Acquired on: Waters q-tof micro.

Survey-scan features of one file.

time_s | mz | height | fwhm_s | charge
302 | 540.535 | 4.5e5 | 3 | 1
302 | 834.599 | 2.9e4 | 4 | 1
302 | 562.517 | 2.5e4 | 3 | 1
302 | 1102.046 | 2.1e4 | 2 | 1
302 | 522.524 | 1.4e4 | 2 | 1
303 | 718.570 | 4.7e5 | 3 | 1
303 | 740.550 | 2.0e4 | 3 | 1
303 | 744.570 | 3.6e5 | 4 | 1
304 | 838.632 | 1.9e5 | 4 | 1
304 | 766.551 | 2.0e4 | 4 | -
304 | 748.588 | 3.7e5 | 3 | 1
304 | 800.617 | 3.3e5 | 3 | 1
304 | 824.619 | 1.7e4 | 2 | 1
304 | 726.544 | 5.0e4 | 3 | 1
304 | 820.592 | 2.1e4 | 3 | 1
305 | 774.601 | 8.3e5 | 5 | 1
305 | 756.555 | 1.6e4 | 3 | 1
306 | 784.561 | 1.3e4 | 6 | 1
306 | 768.587 | 8.9e4 | 6 | 1
306 | 749.613 | 5.3e4 | 4 | 1
306 | 822.637 | 1.3e5 | 3 | 1
307 | 746.884 | 4.1e4 | 4 | -
307 | 746.607 | 2.4e6 | 5 | 1
307 | 796.619 | 2.2e5 | 3 | 1
307 | 754.575 | 4.8e4 | 3 | 1
307 | 747.045 | 1.5e4 | 3 | 1
307 | 552.536 | 5.4e4 | 3 | 1
307 | 534.525 | 2.8e5 | 3 | 1
307 | 784.619 | 2.4e4 | 3 | 1
307 | 574.517 | 1.3e4 | 3 | 1
308 | 184.074 | 1.7e4 | 4 | 1
308 | 720.591 | 2.5e6 | 3 | 1
308 | 720.864 | 4.1e4 | 2 | -
308 | 721.022 | 1.7e4 | 2 | 1
308 | 794.572 | 1.3e5 | 3 | 1
308 | 742.573 | 6.8e4 | 3 | 1
309 | 772.621 | 1.9e5 | 10 | 1
309 | 864.648 | 3.8e4 | 5 | 1
310 | 770.572 | 2.3e5 | 3 | 1
310 | 792.555 | 1.8e4 | 3 | 1
